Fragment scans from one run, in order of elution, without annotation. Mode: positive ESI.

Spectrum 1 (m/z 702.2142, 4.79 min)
intense, >50% at m/z 702.2166.
moderate, 10-50% at m/z 281.0522, 341.0179, 355.0709, 371.1022, 429.0895, 445.1202, 643.2944, 644.2971, 667.1783.
faint, <10% at m/z 207.0303, 223.0629, 266.9993, 297.0823.

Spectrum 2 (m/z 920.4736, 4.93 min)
intense, >50% at m/z 920.4749.
moderate, 10-50% at m/z 505.2023, 833.4398.
faint, <10% at m/z 503.1645, 503.1903, 592.2565, 625.5272, 643.5259, 697.5178, 860.4375, 860.4878, 903.5480.

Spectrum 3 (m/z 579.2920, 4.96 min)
intense, >50% at m/z 301.1404.
moderate, 10-50% at m/z 579.2925.

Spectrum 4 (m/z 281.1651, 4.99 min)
intense, >50% at m/z 149.0222, 150.0251, 151.0271.
moderate, 10-50% at m/z 207.0902, 281.1663.
faint, <10% at m/z 121.0266, 122.0320, 123.0337, 205.0840, 206.0892.

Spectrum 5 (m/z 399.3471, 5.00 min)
intense, >50% at m/z 382.3757.
moderate, 10-50% at m/z 59.0723, 83.0864, 129.0505, 255.1892, 255.2056, 299.1592, 317.1186, 338.9644, 354.3866, 381.3323, 382.3523.
faint, <10% at m/z 111.0393, 111.1152.

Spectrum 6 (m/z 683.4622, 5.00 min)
intense, >50% at m/z 683.4623.
moderate, 10-50% at m/z 623.3140.
faint, <10% at m/z 59.0613, 301.1266, 301.1529, 405.3293, 494.3691, 510.1942, 542.4280, 622.3344, 623.2892, 642.2816, 643.3212, 681.4075.

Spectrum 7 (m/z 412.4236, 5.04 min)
intense, >50% at m/z 395.3890, 412.4269.
moderate, 10-50% at m/z 59.0633, 377.3742, 395.3424.
faint, <10% at m/z 69.0682, 88.1127, 99.0796, 100.1107, 352.2121, 363.3188, 363.3395, 377.3992, 395.3571.

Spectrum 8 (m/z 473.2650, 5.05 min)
intense, >50% at m/z 473.2634.
moderate, 10-50% at m/z 59.0616, 413.2609, 417.1675.
faint, <10% at m/z 147.0137, 271.1464, 413.2854, 414.2709, 417.1404.

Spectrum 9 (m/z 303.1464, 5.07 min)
intense, >50% at m/z 303.1482.
faint, <10% at m/z 59.0648, 88.1205.

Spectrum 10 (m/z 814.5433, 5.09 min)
intense, >50% at m/z 814.5402.
moderate, 10-50% at m/z 339.2891, 361.2743, 797.5329.
faint, <10% at m/z 184.0723, 313.2720, 337.2746, 363.2913, 387.2914, 624.5034, 625.5186, 755.4149, 755.4766, 779.5191.

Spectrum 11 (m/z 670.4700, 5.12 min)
intense, >50% at m/z 653.4509.
moderate, 10-50% at m/z 239.2402, 385.2995, 501.3571, 519.3655.
faint, <10% at m/z 119.0857, 135.0779, 302.1421, 519.3456, 635.4483, 653.3823.

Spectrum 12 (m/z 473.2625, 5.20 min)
intense, >50% at m/z 473.2610.
moderate, 10-50% at m/z 59.0629, 413.2657.
faint, <10% at m/z 88.1131, 177.0897, 301.1518, 417.1636, 438.4008.

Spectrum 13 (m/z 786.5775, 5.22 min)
intense, >50% at m/z 728.5236.
moderate, 10-50% at m/z 184.0723, 786.5764.
faint, <10% at m/z 645.4918.

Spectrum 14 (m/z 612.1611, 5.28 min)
intense, >50% at m/z 281.0501, 297.0825, 355.0714, 612.1661.
moderate, 10-50% at m/z 207.0339, 223.0617, 299.0632, 371.0977, 373.0803, 595.1198, 595.1406.
faint, <10% at m/z 266.9979, 299.0512, 415.0348.

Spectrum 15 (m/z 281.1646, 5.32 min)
intense, >50% at m/z 149.0228, 150.0251, 151.0270.
moderate, 10-50% at m/z 207.0899, 281.1641.
faint, <10% at m/z 121.0285, 122.0293, 123.0333, 205.0870, 206.0879.

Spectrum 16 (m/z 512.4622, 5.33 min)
intense, >50% at m/z 512.4692.
moderate, 10-50% at m/z 327.2032, 463.4170, 495.4455.
faint, <10% at m/z 85.0245, 133.0867, 431.3526, 451.3660, 471.3363, 477.4327, 477.4492, 481.4467, 495.3782, 495.4090.

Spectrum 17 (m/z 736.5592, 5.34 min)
intense, >50% at m/z 678.5048.
moderate, 10-50% at m/z 184.0715, 595.4711.

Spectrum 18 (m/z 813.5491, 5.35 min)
intense, >50% at m/z 755.5410.
moderate, 10-50% at m/z 184.0732, 624.5066, 672.4950.
faint, <10% at m/z 623.5211, 628.5221, 630.4608, 670.4875, 670.5143, 671.4841, 754.5391, 776.5082, 776.5376, 796.5166.

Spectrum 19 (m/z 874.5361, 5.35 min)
intense, >50% at m/z 874.5363.
moderate, 10-50% at m/z 691.4719, 815.4628.
faint, <10% at m/z 625.5070, 649.5226, 689.5298, 689.6426, 689.6642, 776.5065, 787.4407, 816.4579, 816.5521, 816.5972.

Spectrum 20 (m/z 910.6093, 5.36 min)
intense, >50% at m/z 725.5479, 852.5524.
faint, <10% at m/z 184.0729, 850.5295.

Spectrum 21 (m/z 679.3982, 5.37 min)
intense, >50% at m/z 184.0725.
moderate, 10-50% at m/z 59.0628, 185.0754.
faint, <10% at m/z 621.3457, 677.3299.

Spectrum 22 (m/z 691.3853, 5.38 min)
intense, >50% at m/z 413.2663.
moderate, 10-50% at m/z 301.1398.
faint, <10% at m/z 184.0733.

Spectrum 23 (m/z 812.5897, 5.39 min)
intense, >50% at m/z 671.4943.
moderate, 10-50% at m/z 670.4885, 754.5385.
faint, <10% at m/z 184.0726, 386.2787, 387.2782, 623.4989, 627.5259, 669.4851.

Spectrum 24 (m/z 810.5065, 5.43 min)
intense, >50% at m/z 669.4874, 810.5077.
moderate, 10-50% at m/z 625.5187.
faint, <10% at m/z 385.2735.

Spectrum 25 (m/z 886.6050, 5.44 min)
intense, >50% at m/z 701.5491, 828.5556.
faint, <10% at m/z 184.0735, 626.5215, 700.5396.

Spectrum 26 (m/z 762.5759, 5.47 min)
intense, >50% at m/z 704.5225.
moderate, 10-50% at m/z 184.0726, 621.4868.

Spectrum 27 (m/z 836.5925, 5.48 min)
intense, >50% at m/z 778.5372.
moderate, 10-50% at m/z 651.5331.
faint, <10% at m/z 184.0728, 695.5045.

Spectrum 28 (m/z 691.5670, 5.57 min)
intense, >50% at m/z 691.5638.
moderate, 10-50% at m/z 184.0724, 413.2668.
faint, <10% at m/z 185.0762, 186.0779, 301.1413, 522.4622, 673.5608.

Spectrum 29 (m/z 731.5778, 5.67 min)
intense, >50% at m/z 184.0729.
moderate, 10-50% at m/z 185.0759.
faint, <10% at m/z 124.9997, 729.2073.

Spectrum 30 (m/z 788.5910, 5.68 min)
intense, >50% at m/z 647.5028.
moderate, 10-50% at m/z 730.5381.
faint, <10% at m/z 184.0726.

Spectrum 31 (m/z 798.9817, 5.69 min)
intense, >50% at m/z 184.0714, 391.2879, 613.5168.
moderate, 10-50% at m/z 327.2902, 387.2830, 387.3062, 476.3044, 528.2921, 528.3111, 626.5403, 647.5079, 745.5633, 770.5457, 782.6028.

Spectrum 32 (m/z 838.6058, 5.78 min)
intense, >50% at m/z 653.5405.
moderate, 10-50% at m/z 651.5339, 652.5371, 697.5181, 780.5543.
faint, <10% at m/z 184.0731.

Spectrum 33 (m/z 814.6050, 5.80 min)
intense, >50% at m/z 673.5100, 756.5538.
moderate, 10-50% at m/z 184.0729, 672.5080, 755.4596.
faint, <10% at m/z 385.2771, 386.2745, 387.2802, 631.4685, 671.5073, 780.5434, 781.5472.

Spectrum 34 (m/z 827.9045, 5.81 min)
intense, >50% at m/z 184.0725, 806.5745, 807.5731.
moderate, 10-50% at m/z 644.4634, 686.5239.
faint, <10% at m/z 185.0752, 757.5486, 757.5927, 768.4686, 769.5423, 769.5729, 787.4606, 803.5494, 805.5749.

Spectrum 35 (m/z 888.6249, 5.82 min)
intense, >50% at m/z 830.5689.
moderate, 10-50% at m/z 628.5383, 888.6119.
faint, <10% at m/z 184.0728, 627.5309, 703.5609.

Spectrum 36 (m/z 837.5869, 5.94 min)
intense, >50% at m/z 652.5375.
moderate, 10-50% at m/z 651.5342.

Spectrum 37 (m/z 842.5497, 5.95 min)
intense, >50% at m/z 784.5745, 842.5612.
moderate, 10-50% at m/z 701.5272.
faint, <10% at m/z 184.0732, 185.0756, 653.5426, 659.4907, 699.5220, 700.5305, 783.4778, 783.5710.

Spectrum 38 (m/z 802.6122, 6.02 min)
intense, >50% at m/z 647.5035, 744.5529.
moderate, 10-50% at m/z 184.0721.
faint, <10% at m/z 219.1753, 220.1778, 619.4695, 661.5226, 743.4601, 782.5563.

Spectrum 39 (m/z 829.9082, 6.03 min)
intense, >50% at m/z 646.4863, 770.4771.
moderate, 10-50% at m/z 184.0728, 645.4861.
faint, <10% at m/z 624.5077, 769.4867, 771.5729.

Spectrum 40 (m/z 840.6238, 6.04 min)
intense, >50% at m/z 655.5569, 699.5305, 782.5693.
moderate, 10-50% at m/z 184.0729, 653.5491, 654.5543.
faint, <10% at m/z 698.5267.

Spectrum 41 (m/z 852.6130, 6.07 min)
intense, >50% at m/z 697.5187, 794.5668.
moderate, 10-50% at m/z 653.5446.
faint, <10% at m/z 184.0729, 355.0647, 371.1064, 431.0770, 651.5373, 652.5613, 667.5513, 711.5315, 806.5694, 807.5770, 832.5895.

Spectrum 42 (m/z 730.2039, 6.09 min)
intense, >50% at m/z 184.0728.
faint, <10% at m/z 124.9994, 185.0772, 728.2443.

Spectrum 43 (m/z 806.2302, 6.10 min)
intense, >50% at m/z 184.0726.
moderate, 10-50% at m/z 125.0001, 803.9951.
faint, <10% at m/z 86.0974, 166.0623, 184.8552, 184.9622, 185.1676, 478.3288, 496.3400, 550.3290, 623.5040.

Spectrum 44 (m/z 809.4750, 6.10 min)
intense, >50% at m/z 184.0733, 185.0763.
moderate, 10-50% at m/z 186.0777.
faint, <10% at m/z 124.9994, 187.0801, 806.9899.

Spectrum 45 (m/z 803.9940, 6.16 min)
intense, >50% at m/z 782.5667, 783.5732.
moderate, 10-50% at m/z 184.0719, 784.5770.
faint, <10% at m/z 185.0746, 621.4854, 662.5123, 732.5762, 745.4755, 758.5640.

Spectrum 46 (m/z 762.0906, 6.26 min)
intense, >50% at m/z 184.0723.
moderate, 10-50% at m/z 185.0756, 186.0781, 758.5730.
faint, <10% at m/z 124.9984, 187.0833, 760.5831.

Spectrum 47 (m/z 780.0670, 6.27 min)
intense, >50% at m/z 758.5697, 759.5762, 760.5742.
moderate, 10-50% at m/z 184.0721, 597.4802, 721.4767.
faint, <10% at m/z 185.0756, 575.4929, 575.5259, 624.5035, 624.5280, 638.5192, 721.4525, 760.6542.

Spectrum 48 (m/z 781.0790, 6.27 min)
intense, >50% at m/z 184.0740, 597.4927, 721.4672, 722.4832.
moderate, 10-50% at m/z 575.4985, 576.4998, 597.4635, 598.4802, 626.5000, 758.5680, 759.4368, 759.5908, 760.5778, 761.5927.

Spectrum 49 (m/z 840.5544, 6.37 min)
intense, >50% at m/z 699.5333, 840.5546.
moderate, 10-50% at m/z 655.5639.
faint, <10% at m/z 782.5646.

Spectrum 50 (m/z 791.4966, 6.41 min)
intense, >50% at m/z 650.5218.
moderate, 10-50% at m/z 184.0728, 649.5201.
faint, <10% at m/z 185.0761, 606.5546, 789.0296.

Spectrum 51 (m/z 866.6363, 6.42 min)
intense, >50% at m/z 725.5515, 808.5867.
faint, <10% at m/z 184.0730, 681.5812.

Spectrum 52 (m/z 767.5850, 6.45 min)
intense, >50% at m/z 626.5208.
moderate, 10-50% at m/z 625.5187.
faint, <10% at m/z 339.2897, 340.2932.

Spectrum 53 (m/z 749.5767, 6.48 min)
intense, >50% at m/z 385.2737, 386.2774.
moderate, 10-50% at m/z 364.2608, 365.2651, 608.5114.
faint, <10% at m/z 184.0721, 185.0767, 266.2844, 279.2693, 280.2704, 508.2783, 509.2848, 607.5125, 731.5195.

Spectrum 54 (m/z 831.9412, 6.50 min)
intense, >50% at m/z 184.0720.
moderate, 10-50% at m/z 490.2746, 648.5042, 772.4948, 773.5953.
faint, <10% at m/z 185.0817, 647.4957, 676.5354, 731.5991, 772.5834, 806.5873, 807.5652, 828.5662, 828.9350.

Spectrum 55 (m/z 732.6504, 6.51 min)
intense, >50% at m/z 184.0730.
moderate, 10-50% at m/z 185.0756, 714.5994.
faint, <10% at m/z 86.0979, 125.0000, 730.2711.

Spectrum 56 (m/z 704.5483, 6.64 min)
intense, >50% at m/z 704.5563.
moderate, 10-50% at m/z 184.0722, 563.5029.
faint, <10% at m/z 185.0765, 359.2586, 385.2729, 687.4818.

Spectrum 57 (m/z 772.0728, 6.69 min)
intense, >50% at m/z 184.0731, 760.5842, 761.5863.
moderate, 10-50% at m/z 723.4981, 724.5038, 772.0801.
faint, <10% at m/z 146.9815, 478.3197, 504.3434, 577.5034, 578.5302, 599.4871, 599.5154, 600.5084.

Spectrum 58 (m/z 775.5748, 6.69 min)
intense, >50% at m/z 386.2778.
moderate, 10-50% at m/z 385.2743, 390.2773, 391.2803, 634.5276.
faint, <10% at m/z 508.2845, 509.2844, 757.5380.

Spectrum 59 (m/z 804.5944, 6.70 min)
intense, >50% at m/z 663.5345.
moderate, 10-50% at m/z 184.0725.
faint, <10% at m/z 619.5693.

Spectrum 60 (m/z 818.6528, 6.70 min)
intense, >50% at m/z 760.5847.
moderate, 10-50% at m/z 184.0731, 677.5498.

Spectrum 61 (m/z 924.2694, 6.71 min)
intense, >50% at m/z 924.2642.
moderate, 10-50% at m/z 355.0683, 371.1021, 429.0867, 445.1190.
faint, <10% at m/z 281.0479, 297.0841, 415.0381, 519.1345, 651.1624, 651.5405, 889.2007, 889.2356, 889.2666.

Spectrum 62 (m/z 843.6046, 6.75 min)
intense, >50% at m/z 702.5544.
moderate, 10-50% at m/z 760.5839, 834.5992, 835.6063.
faint, <10% at m/z 184.0726, 701.5497.

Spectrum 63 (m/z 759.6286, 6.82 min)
intense, >50% at m/z 184.0731.
moderate, 10-50% at m/z 185.0758.

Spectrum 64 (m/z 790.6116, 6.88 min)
intense, >50% at m/z 790.6071.
moderate, 10-50% at m/z 184.0723, 649.5173.
faint, <10% at m/z 185.0753, 186.0769, 187.0830, 605.5495, 651.5420.

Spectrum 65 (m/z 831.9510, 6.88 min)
intense, >50% at m/z 184.0744, 651.5283.
moderate, 10-50% at m/z 649.4894, 649.5250, 744.5582, 773.4743, 773.5220, 810.6106, 811.5956.
faint, <10% at m/z 367.1959, 520.3243, 773.5508, 792.5718, 810.5775.

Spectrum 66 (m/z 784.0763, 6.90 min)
intense, >50% at m/z 184.0730.
faint, <10% at m/z 86.0998, 125.0034, 185.0801, 186.0753, 600.5174, 782.0617.

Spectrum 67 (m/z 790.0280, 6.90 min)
intense, >50% at m/z 184.0730.
moderate, 10-50% at m/z 185.0762, 186.0779, 649.5214.
faint, <10% at m/z 124.9996, 187.0785, 605.5632.

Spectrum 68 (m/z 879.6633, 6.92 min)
intense, >50% at m/z 651.5338, 792.5473.
moderate, 10-50% at m/z 879.6554.
faint, <10% at m/z 654.5266.

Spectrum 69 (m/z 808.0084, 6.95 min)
intense, >50% at m/z 184.0734.
moderate, 10-50% at m/z 185.0779, 625.5186, 652.5427, 749.5101, 786.6042, 787.6042.
faint, <10% at m/z 125.0007, 651.5316, 653.5323, 666.5461, 761.6006, 788.6130.

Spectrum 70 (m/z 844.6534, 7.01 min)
intense, >50% at m/z 786.5987.
moderate, 10-50% at m/z 703.5658, 844.6431.
faint, <10% at m/z 184.0723, 659.5950.

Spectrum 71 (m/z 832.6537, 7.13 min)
intense, >50% at m/z 774.5990.
moderate, 10-50% at m/z 184.0727, 649.5181, 773.5096.
faint, <10% at m/z 691.5633.

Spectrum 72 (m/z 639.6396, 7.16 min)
intense, >50% at m/z 639.6381.
moderate, 10-50% at m/z 88.1133, 534.5238, 622.3112.
faint, <10% at m/z 264.2693, 280.1338, 282.2876, 454.1241, 510.1936, 516.5231, 534.5005, 534.5448, 552.5338, 566.2502.

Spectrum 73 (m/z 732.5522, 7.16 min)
intense, >50% at m/z 591.5343, 732.5612.
moderate, 10-50% at m/z 184.0735.
faint, <10% at m/z 185.0758.

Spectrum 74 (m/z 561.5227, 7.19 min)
intense, >50% at m/z 561.5188.
moderate, 10-50% at m/z 533.4528.
faint, <10% at m/z 81.0723, 135.1140, 149.1313, 161.1306, 261.2480, 262.2531, 263.2548, 279.2693, 305.3018, 505.3986, 526.4857, 543.5208.

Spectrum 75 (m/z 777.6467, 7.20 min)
intense, >50% at m/z 385.2733, 386.2768, 392.2920, 393.2961, 636.5422.
moderate, 10-50% at m/z 509.2852, 759.5500.
faint, <10% at m/z 294.3144, 295.3172, 307.2994, 308.3022, 508.2814, 635.5380, 775.0804.

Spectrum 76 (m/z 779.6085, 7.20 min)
intense, >50% at m/z 390.3057, 638.5564.
moderate, 10-50% at m/z 386.2764, 387.2833, 388.2885, 389.3042, 391.2789, 393.2940.
faint, <10% at m/z 385.2728, 392.2912, 394.2972, 416.3237, 637.5522, 761.5601.

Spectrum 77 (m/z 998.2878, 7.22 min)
intense, >50% at m/z 998.2856.
moderate, 10-50% at m/z 355.0708, 371.1015, 429.0915, 445.1214.
faint, <10% at m/z 267.0020, 281.0507, 297.0846, 341.0207, 503.1147, 519.1414, 812.6268, 963.2330, 963.2693.

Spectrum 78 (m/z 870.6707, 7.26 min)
intense, >50% at m/z 812.6163.
moderate, 10-50% at m/z 729.5853.
faint, <10% at m/z 184.0730, 685.6142, 785.5906.

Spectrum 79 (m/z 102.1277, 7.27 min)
intense, >50% at m/z 102.1293.
moderate, 10-50% at m/z 60.0472, 60.0838.
faint, <10% at m/z 57.0736, 58.0669, 84.0846.

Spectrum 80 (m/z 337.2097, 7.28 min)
intense, >50% at m/z 59.0631, 337.2097.
faint, <10% at m/z 279.0969.

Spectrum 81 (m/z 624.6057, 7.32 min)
intense, >50% at m/z 624.6015.
moderate, 10-50% at m/z 59.0636.
faint, <10% at m/z 264.2638, 526.3906, 548.5286, 557.5234, 589.5112, 607.5231, 607.5892.

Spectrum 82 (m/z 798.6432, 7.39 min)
intense, >50% at m/z 657.5701.
moderate, 10-50% at m/z 656.5667.
faint, <10% at m/z 655.5629.

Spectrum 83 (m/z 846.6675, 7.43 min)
intense, >50% at m/z 705.5807, 788.6157.
faint, <10% at m/z 184.0730, 661.6107.

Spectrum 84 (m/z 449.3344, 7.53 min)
intense, >50% at m/z 449.3365.
moderate, 10-50% at m/z 59.0629.
faint, <10% at m/z 419.3047, 431.4389.

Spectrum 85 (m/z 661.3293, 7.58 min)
intense, >50% at m/z 313.2719, 314.2756, 388.2933, 626.5219, 644.5330.
moderate, 10-50% at m/z 339.2903, 340.2928, 387.2890.
faint, <10% at m/z 201.1643, 215.1779, 295.2428, 296.2447, 362.2752, 643.5281.

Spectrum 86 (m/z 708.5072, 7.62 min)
intense, >50% at m/z 708.5112.
moderate, 10-50% at m/z 607.3924, 663.4544.
faint, <10% at m/z 439.2076, 495.2673, 551.3310, 641.5239, 667.2355.

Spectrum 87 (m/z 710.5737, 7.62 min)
intense, >50% at m/z 710.5681.
moderate, 10-50% at m/z 365.3058, 693.5515.
faint, <10% at m/z 293.2245, 311.2363, 363.2908, 385.2776, 411.3062, 552.3267, 609.3980, 665.4683, 669.2228, 669.4797, 675.5424.

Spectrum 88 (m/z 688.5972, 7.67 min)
intense, >50% at m/z 671.5482.
moderate, 10-50% at m/z 339.2884, 340.2919, 341.2964, 387.2886, 388.2920, 389.2953, 653.5402.
faint, <10% at m/z 295.2360, 296.2433, 313.2528, 314.2552, 315.2608, 670.5474.

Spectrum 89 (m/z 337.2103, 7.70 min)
intense, >50% at m/z 59.0625, 337.2137.
faint, <10% at m/z 279.0951.

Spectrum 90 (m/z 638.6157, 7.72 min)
intense, >50% at m/z 603.5264.
moderate, 10-50% at m/z 620.6009, 621.5347.
faint, <10% at m/z 59.0619, 313.2770, 314.2765, 315.2795, 338.2751, 339.2878, 340.2943, 341.2936, 364.2927, 365.2957, 602.5266.

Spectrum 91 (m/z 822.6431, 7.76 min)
intense, >50% at m/z 822.6329.
moderate, 10-50% at m/z 681.5811, 809.6511.
faint, <10% at m/z 184.0731, 626.5836, 626.6135, 652.5941, 750.5779, 762.4501, 763.5832, 764.6069, 776.5922, 804.6718, 810.6442.

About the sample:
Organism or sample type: Mus musculus
Material: tibialis anterior skeletal muscle
Genotype: mdx/mTR mutant
Method: positive mode
Health: muscular dystrophy model
Project: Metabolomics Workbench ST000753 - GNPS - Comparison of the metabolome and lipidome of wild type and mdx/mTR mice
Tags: Metabolomics Workbench, ST000753, MS analysis
